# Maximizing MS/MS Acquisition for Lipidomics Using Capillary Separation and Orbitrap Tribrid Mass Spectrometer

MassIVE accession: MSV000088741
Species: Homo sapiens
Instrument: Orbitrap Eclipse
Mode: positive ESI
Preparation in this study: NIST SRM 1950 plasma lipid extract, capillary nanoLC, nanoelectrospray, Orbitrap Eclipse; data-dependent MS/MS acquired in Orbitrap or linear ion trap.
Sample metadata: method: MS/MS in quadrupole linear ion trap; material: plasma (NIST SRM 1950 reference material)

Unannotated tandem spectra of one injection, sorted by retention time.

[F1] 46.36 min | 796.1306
69.091 24
87.918 41
102.103 999
104.033 29
183.949 206
202.156 48
211.854 45
219.087 31
398.922 53
443.130 25
457.876 33
471.013 31
483.409 24
485.377 28
487.059 33
512.928 51
523.474 54
525.003 31
525.777 47
538.357 36
553.878 56
555.002 165
587.046 110
632.991 26
640.148 47
673.887 53
738.221 54
762.222 38

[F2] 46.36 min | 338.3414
54.945 137
56.954 999
58.986 185
69.018 251
71.055 214
81.052 144
84.967 162
88.025 292
96.112 142
97.054 208
100.001 344
100.950 158
102.043 145
111.108 115
123.053 190
149.052 183
151.097 122
165.118 124
175.145 225
182.139 194
210.109 253
213.242 356
226.971 152
231.064 132
249.211 384
267.150 208
276.820 159
277.152 199

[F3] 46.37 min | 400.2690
55.038 51
56.931 249
71.045 119
83.056 61
86.014 39
88.046 999
97.026 59
101.077 86
111.101 102
111.915 50
121.053 44
123.058 73
129.043 67
146.916 53
149.030 75
165.161 53
174.989 43
193.241 51
198.903 71
199.991 75
214.101 44
221.202 85
239.015 80
249.120 197
267.080 269
277.160 297
295.084 85
354.297 48

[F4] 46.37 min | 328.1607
56.950 59
72.948 68
84.992 35
88.075 74
88.938 38
91.040 87
98.970 107
102.113 69
110.973 22
123.072 28
148.865 24
153.037 43
153.908 25
168.983 25
175.979 32
221.057 714
225.033 360
226.940 70
230.026 22
233.040 30
233.842 36
238.204 36
239.012 999
268.306 22
285.755 24

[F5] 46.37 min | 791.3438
71.015 36
85.971 56
102.074 196
141.971 66
183.779 37
184.093 999
184.931 33
249.296 40
314.196 264
315.980 53
345.265 33
410.196 37
415.241 32
424.218 34
462.100 44
495.462 44
566.884 46
573.451 32
586.138 38
600.866 39
607.467 53
629.345 40
651.523 68
704.059 93
733.221 54
774.233 32
775.142 226
775.724 37

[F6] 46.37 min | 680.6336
88.093 226
284.078 103
284.693 74
312.236 290
374.904 85
388.960 266
404.806 143
438.999 110
439.331 153
446.873 79
454.466 74
472.940 180
486.904 80
487.735 155
495.149 563
495.539 376
514.662 196
515.021 327
529.862 294
551.345 999
556.743 152
557.116 333
606.311 91
607.419 864
627.618 121
662.230 84
662.531 573
663.541 952

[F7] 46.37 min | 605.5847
67.010 197
69.082 366
71.017 370
78.947 107
81.115 504
83.086 501
85.046 161
95.077 730
97.080 549
102.016 108
104.988 78
111.050 293
121.091 175
123.060 108
135.041 274
165.060 143
243.156 108
265.196 522
299.282 999
346.187 499
386.742 76
415.681 88
431.782 76
479.922 87
510.354 109
513.827 85
563.964 89
570.530 911

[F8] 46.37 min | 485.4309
58.935 999
90.948 54
92.901 44
102.031 745
137.132 60
184.212 63
202.001 160
284.101 130
284.717 134
302.202 79
321.131 59
338.260 56
357.005 155
357.962 87
367.298 46
372.765 60
373.423 54
373.862 158
374.166 59
385.387 50
401.375 70
401.799 183
402.159 44
414.260 48
416.344 40
425.145 44
425.447 64
466.844 42

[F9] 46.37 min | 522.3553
73.014 40
74.039 110
81.032 33
86.004 87
102.102 190
103.050 40
104.878 35
145.010 34
184.061 999
185.168 29
241.735 26
273.213 28
300.962 33
350.261 26
358.750 24
359.245 67
359.901 27
418.885 49
429.270 22
472.939 33
486.142 20
489.206 30
504.358 157

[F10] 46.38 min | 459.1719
91.068 368
92.064 121
102.111 329
108.926 146
148.941 436
149.819 172
158.984 737
167.012 999
221.101 658
222.069 710
225.037 966
225.857 454
226.206 408
228.024 198
239.007 948
240.028 739
245.257 118
280.972 207
282.163 135
295.230 139
296.275 244
299.011 486
299.979 619
300.284 450
312.821 104
356.195 132
358.969 124
383.404 802

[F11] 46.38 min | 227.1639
54.899 999
56.964 32
69.029 26
72.961 234
83.035 490
95.096 20
97.081 24
107.094 23
121.144 20
209.112 30

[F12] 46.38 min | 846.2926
91.107 96
95.117 102
123.127 109
148.958 117
166.926 173
183.950 131
185.084 118
220.877 205
221.279 97
224.852 381
239.032 999
284.039 79
286.205 204
287.883 64
295.095 357
299.079 334
340.053 81
355.088 83
369.000 122
385.716 95
492.921 100
547.609 79
573.749 119
575.455 93
577.664 151
607.629 91
680.242 73
800.114 64

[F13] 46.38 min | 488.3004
57.057 57
60.050 110
67.061 42
74.089 999
88.077 172
103.014 48
119.107 214
123.066 34
127.079 115
137.046 28
177.140 32
190.157 27
196.873 28
203.136 27
234.958 26
277.308 34
279.035 37
284.754 50
310.277 35
327.270 466
393.272 26
417.204 26
426.746 30
444.973 28
450.438 40
459.776 32
470.224 43
477.132 31

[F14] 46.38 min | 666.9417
81.040 38
111.061 32
123.111 27
147.089 107
149.144 63
161.109 117
165.198 23
175.037 41
179.129 26
189.188 60
203.138 42
215.220 32
229.116 26
233.253 39
243.189 79
247.205 23
259.307 36
287.306 40
369.368 999
431.691 39
458.665 50
473.969 25
487.695 25
500.867 28
514.796 25
515.794 46
542.929 56
624.919 61

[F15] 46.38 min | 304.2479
54.936 66
56.893 48
69.017 415
70.953 28
73.947 20
80.963 29
83.062 36
85.110 32
88.071 84
99.040 180
111.125 999
113.010 131
121.069 24
135.037 24
142.007 44
159.125 21
159.898 24
173.076 28
187.952 21
199.116 73
215.129 43
233.938 28
251.090 22
286.899 44

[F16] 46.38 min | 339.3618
54.914 298
56.989 955
69.084 744
69.965 195
71.082 452
81.042 420
83.072 999
84.014 293
85.064 388
92.976 161
95.065 592
96.125 212
97.116 939
107.095 208
109.077 419
111.119 440
112.119 206
121.118 259
123.145 155
128.124 208
128.949 180
135.089 331
136.136 230
149.129 249
150.158 247
283.232 196
304.348 587
322.289 445

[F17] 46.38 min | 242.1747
46.013 282
54.924 495
56.924 999
67.019 333
69.092 210
81.088 493
83.073 368
84.100 253
85.029 400
87.992 425
96.049 232
101.057 256
108.890 238
111.101 577
140.084 563
141.998 382
149.075 314
154.109 394
158.057 558
167.857 204
169.090 617
169.968 294
172.137 230
186.175 451
195.973 490
200.072 668
213.962 243
224.012 661

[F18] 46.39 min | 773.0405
149.075 169
221.069 408
221.983 136
225.155 470
238.978 300
239.292 229
282.041 181
295.156 190
299.085 306
353.780 299
369.790 204
381.726 531
423.769 335
465.925 163
480.918 180
481.681 262
507.931 999
511.727 276
512.038 253
512.974 135
523.928 150
539.882 476
549.878 194
575.776 167
576.125 161
589.054 237
602.906 391
713.042 218

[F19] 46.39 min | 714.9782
121.050 124
355.963 152
382.849 193
383.673 524
399.928 120
425.738 999
439.767 155
440.728 598
467.842 728
468.410 138
477.270 187
482.664 161
483.127 179
495.126 176
509.768 659
510.242 253
513.783 460
514.101 136
514.911 162
534.947 136
536.048 211
536.636 148
541.906 341
562.800 181
563.775 222
577.906 696
591.068 321
605.190 475

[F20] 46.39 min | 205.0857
54.903 146
56.914 144
66.925 139
84.995 152
88.041 199
89.102 126
93.999 127
104.096 134
106.024 182
107.124 220
115.007 446
119.149 206
121.900 147
123.977 287
124.975 149
132.847 294
133.889 150
146.051 163
148.976 455
149.976 999
160.035 360
163.916 235
164.950 292
171.104 360
177.105 223
177.916 889
188.137 526
191.043 302

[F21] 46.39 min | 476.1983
83.096 166
88.096 999
123.073 261
142.064 652
149.163 219
150.015 175
151.110 206
166.948 176
202.044 203
221.113 168
222.189 197
223.048 516
224.070 230
225.147 154
226.051 238
227.092 272
228.017 274
241.067 246
242.115 255
284.719 194
285.276 203
296.048 169
297.975 224
298.964 205
301.025 243
301.898 154
371.325 170
372.200 628

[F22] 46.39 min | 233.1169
54.989 161
56.982 999
58.997 402
69.082 309
80.915 154
93.010 147
94.984 465
104.975 356
107.043 194
108.950 144
119.139 406
121.059 431
131.031 234
133.151 182
135.141 370
145.022 246
149.022 230
157.188 256
159.055 461
163.056 161
173.032 482
175.121 334
176.961 641
177.884 261
186.974 301
191.123 261
205.098 227
215.170 462

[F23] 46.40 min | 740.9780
74.069 153
84.006 140
88.013 142
102.105 173
184.099 999
185.086 260
186.016 271
396.169 149
435.894 133
439.515 119
451.971 302
454.054 175
467.487 269
481.304 132
495.383 152
495.819 167
507.201 186
523.863 181
536.150 181
539.110 179
554.061 145
557.254 235
617.875 330
626.562 128
664.220 145
681.145 121
705.723 244
723.683 168

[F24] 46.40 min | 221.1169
54.910 48
56.966 90
58.001 28
58.929 26
68.990 37
73.061 898
73.960 539
87.033 115
88.072 82
91.025 999
92.066 706
92.937 35
95.022 56
106.068 32
111.123 43
124.027 26
134.041 62
137.122 50
138.045 96
148.163 33
162.081 179
166.023 117
176.080 47
178.965 51
180.171 138
194.085 61
204.079 70
207.903 40

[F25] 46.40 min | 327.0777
57.076 70
70.984 29
73.010 56
74.077 44
81.069 30
84.978 26
88.100 31
90.033 27
91.064 56
99.028 138
125.091 30
153.926 25
175.958 22
221.001 699
223.035 21
225.020 300
227.058 95
233.130 30
233.931 39
238.055 21
239.086 999
252.046 35
264.992 22
268.105 33
286.195 41
309.919 40

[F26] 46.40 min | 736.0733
74.053 306
88.044 122
102.057 999
355.753 101
425.965 49
427.795 95
440.757 65
467.936 102
468.726 49
481.768 76
500.725 73
509.930 227
524.840 64
537.234 75
550.817 57
551.299 111
551.818 217
552.251 77
565.916 52
566.919 57
574.032 55
583.836 224
591.874 53
618.822 117
620.430 60
620.862 50
629.886 91
658.086 159

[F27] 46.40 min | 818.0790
72.940 189
184.146 999
249.070 204
273.204 153
355.040 569
356.726 155
359.003 168
468.729 222
485.030 200
508.766 168
510.942 339
523.836 178
526.025 171
529.785 206
541.720 170
550.016 148
552.947 342
553.313 772
566.268 254
570.101 154
584.879 190
586.062 146
597.975 176
656.523 150
657.753 157
696.027 236
711.787 257
779.679 386

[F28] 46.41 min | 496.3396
70.998 24
83.048 23
85.009 25
85.938 26
89.114 43
104.058 710
133.129 39
184.106 999
258.126 45
375.064 24
383.070 23
384.179 70
440.190 127
454.117 31
478.268 158
478.675 31
479.422 20
496.334 559

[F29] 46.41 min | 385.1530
73.082 154
74.054 143
80.913 96
90.986 163
99.137 87
149.055 210
151.078 144
166.912 181
169.003 90
221.033 137
221.909 138
223.086 310
225.036 552
226.095 255
227.052 999
228.966 106
239.077 326
239.950 82
240.915 457
296.999 112
298.297 80
299.041 253
301.066 231
309.244 76
311.083 75
358.369 110
358.825 426
369.144 105

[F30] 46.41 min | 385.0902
73.038 97
90.996 109
99.028 90
102.072 23
149.015 125
167.003 111
221.057 257
225.041 747
227.063 106
239.014 299
243.941 25
281.130 23
295.109 91
298.926 165
313.139 30
356.733 999
358.711 24

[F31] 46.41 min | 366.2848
57.017 838
58.973 321
67.043 124
69.061 107
71.061 166
74.024 224
83.040 289
86.872 118
88.050 999
89.109 100
95.067 219
97.078 202
99.126 88
101.137 567
102.097 205
105.072 93
111.100 128
121.024 130
157.106 142
195.176 83
197.082 100
220.070 99
236.807 85
253.039 89
264.182 129
331.198 99
348.142 158
349.252 238

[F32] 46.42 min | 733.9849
74.039 559
184.037 999
356.442 295
372.389 262
396.844 358
400.674 629
402.755 253
426.768 341
438.784 234
441.851 280
469.084 425
472.668 238
481.845 313
483.124 211
494.860 204
501.428 261
510.884 200
543.005 193
543.900 239
549.842 318
569.344 198
582.066 231
591.869 198
605.857 228
616.938 247
655.819 369
695.373 363
716.446 208

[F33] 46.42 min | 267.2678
57.034 999
69.009 153
70.987 150
81.105 136
83.057 161
93.010 91
95.031 196
97.033 282
99.070 201
101.068 193
109.101 236
111.016 112
119.102 193
121.073 149
123.110 194
124.999 111
133.078 88
149.066 163
150.969 182
153.106 131
162.917 112
165.068 243
169.072 113
181.158 88
209.014 108
211.100 99
225.059 77
249.155 166

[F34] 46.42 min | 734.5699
86.117 66
88.035 67
102.083 68
149.013 40
174.993 32
184.054 999
185.014 230
185.993 37
263.325 26
292.131 26
314.390 22
357.752 29
392.068 30
468.221 22
507.086 38
509.939 27
513.189 28
545.107 92
551.640 39
552.180 27
556.308 25
581.476 29
582.785 28
604.557 29
614.692 25
618.853 39
658.012 37
691.610 33

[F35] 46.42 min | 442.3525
58.968 296
59.930 239
71.035 69
73.985 58
85.088 71
85.980 95
88.053 999
97.069 62
99.025 749
99.988 234
101.001 50
102.077 335
115.064 63
129.956 54
158.916 99
175.121 82
181.002 85
203.023 91
242.057 53
277.008 58
311.078 46
323.289 64
346.989 48
352.182 57
353.101 232
389.212 53
400.752 108
424.329 87

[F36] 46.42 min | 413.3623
56.989 435
58.032 159
74.020 260
81.012 155
85.071 412
95.042 206
101.073 490
107.018 106
108.915 140
111.064 354
112.098 148
115.069 183
129.080 194
189.110 166
203.118 136
266.945 281
277.069 133
311.089 122
354.968 127
355.672 130
357.159 166
357.725 999
358.145 334
359.178 115
385.661 217
386.092 147
395.067 111
395.419 159

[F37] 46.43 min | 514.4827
89.105 999
101.101 66
202.183 74
338.291 76
344.212 46
371.346 115
371.729 58
372.049 65
374.360 47
376.264 87
385.931 175
386.353 57
399.822 183
400.725 153
403.010 57
403.920 51
404.917 62
413.402 79
414.475 45
427.799 138
430.365 57
432.155 47
441.225 85
441.856 49
442.744 49
443.177 55
471.408 46
497.443 140

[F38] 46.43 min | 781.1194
86.116 172
88.065 999
146.999 159
184.085 579
384.107 231
412.697 73
425.843 138
429.065 73
466.924 69
467.906 171
484.801 77
497.764 68
509.828 127
515.873 153
520.015 133
524.094 77
524.855 205
551.045 236
551.987 963
556.967 71
584.017 463
587.850 153
588.320 77
590.823 72
597.523 120
598.870 228
721.061 70
722.779 121

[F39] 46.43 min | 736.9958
88.092 369
102.019 776
103.085 125
385.002 249
400.844 120
411.764 113
426.794 371
442.544 151
455.818 109
468.855 475
483.813 150
484.852 129
510.857 438
511.216 169
511.780 127
514.776 151
525.931 311
537.964 213
552.958 999
557.953 179
574.460 157
575.741 107
585.002 243
594.139 120
616.770 178
619.903 285
658.823 340
659.292 109

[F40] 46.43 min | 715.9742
356.883 217
384.788 712
398.693 112
399.938 223
400.709 158
425.870 119
427.015 526
430.943 97
440.963 165
441.677 365
442.695 96
467.919 146
468.925 902
472.897 159
483.862 469
493.892 102
509.879 122
510.949 999
514.845 558
521.985 120
536.909 114
542.895 445
547.861 99
563.844 240
564.821 127
578.936 533
591.867 338
605.988 434

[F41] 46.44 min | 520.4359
73.969 59
86.076 52
88.081 179
102.137 999
109.063 40
159.148 21
159.948 32
161.050 25
183.998 527
220.916 21
228.168 24
299.133 74
299.843 71
337.399 40
381.304 21
383.239 73
502.140 32
502.502 104
503.360 30

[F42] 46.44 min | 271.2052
55.000 389
57.068 999
67.024 298
69.039 435
70.973 509
80.984 392
83.046 359
85.053 342
95.017 396
97.132 205
109.133 510
110.899 211
121.141 312
123.158 272
130.061 356
132.974 299
142.021 726
145.128 307
147.088 409
154.991 282
158.870 287
160.955 233
197.132 372
201.040 295
210.989 224
215.182 338
228.978 346
253.021 575

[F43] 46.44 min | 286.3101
56.929 999
69.052 179
70.987 320
72.044 145
80.967 94
82.960 231
85.106 436
97.060 281
107.048 96
110.056 110
111.076 114
123.127 123
124.160 84
127.994 110
142.861 73
144.183 92
152.881 170
163.108 185
167.064 128
176.061 73
181.099 79
200.987 113
219.086 117
244.065 85
251.086 166
257.934 78
267.929 115
269.173 178

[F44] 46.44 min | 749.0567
88.050 999
100.116 110
102.023 122
120.989 60
346.218 53
381.946 46
384.386 44
424.690 47
438.455 44
440.428 45
441.798 63
442.541 74
465.167 62
476.957 53
511.024 55
514.908 52
537.916 148
557.649 43
563.584 55
574.838 51
592.700 57
620.123 96
621.671 46
625.603 56
625.913 47
628.795 105
667.576 60
730.883 65

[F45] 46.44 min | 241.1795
55.025 619
56.956 999
69.037 904
71.089 251
73.050 175
81.097 179
83.105 702
85.003 194
91.032 348
95.034 276
97.121 626
100.120 262
105.036 552
107.053 291
109.081 329
111.038 381
114.037 234
120.996 222
124.948 200
135.089 275
139.095 342
162.960 209
171.124 194
181.165 251
185.123 483
195.236 174
199.076 241
223.053 894

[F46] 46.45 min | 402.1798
73.065 136
98.995 760
99.995 229
128.973 111
148.834 106
149.151 72
149.986 87
156.860 139
166.901 144
167.985 105
171.092 321
185.026 137
221.088 409
222.006 623
225.083 887
226.024 999
227.005 169
228.059 112
239.083 458
240.049 657
281.961 70
295.120 184
296.076 877
299.098 180
300.045 396
313.870 98
314.212 128
385.185 65

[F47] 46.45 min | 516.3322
85.038 47
88.107 214
89.108 75
102.121 999
119.062 196
127.091 25
135.039 56
184.038 20
327.041 51
355.244 130
410.356 29
415.148 26
499.218 30

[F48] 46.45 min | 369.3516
54.969 44
57.020 165
70.983 232
73.033 217
83.008 31
91.035 279
101.067 395
111.105 767
129.064 999
147.062 444
149.033 74
149.968 21
151.051 39
167.001 65
268.918 68
285.023 419
298.882 50
299.953 23
301.062 97
355.092 149
357.705 278

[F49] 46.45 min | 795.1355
70.910 119
88.012 130
122.983 236
184.065 999
351.142 136
368.969 175
399.838 122
411.138 117
422.750 145
440.790 324
467.944 263
482.265 228
482.737 144
498.904 132
525.122 110
525.559 108
525.868 128
550.111 110
551.132 211
551.892 981
570.179 139
580.038 111
583.765 158
622.181 203
650.183 142
651.888 170
695.756 117
711.142 109

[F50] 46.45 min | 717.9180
184.070 233
356.816 241
386.738 485
400.866 347
401.986 312
428.849 936
442.918 187
443.807 281
469.838 213
470.903 743
484.726 187
485.128 203
485.923 414
495.895 452
498.826 269
510.792 170
512.875 999
516.868 409
523.771 656
524.908 175
527.645 188
544.819 416
551.870 202
552.937 234
565.839 291
580.848 386
594.050 383
608.147 262

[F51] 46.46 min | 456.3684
74.040 221
87.991 127
95.070 27
102.132 999
113.078 23
117.013 30
130.969 43
140.105 48
152.905 29
159.170 31
209.839 22
215.133 36
231.254 55
232.147 44
239.014 20
243.225 20
334.881 34
335.979 34
342.301 39
356.866 39
357.212 44
358.807 25
359.236 22
398.698 36
400.742 24
438.424 26
439.472 39
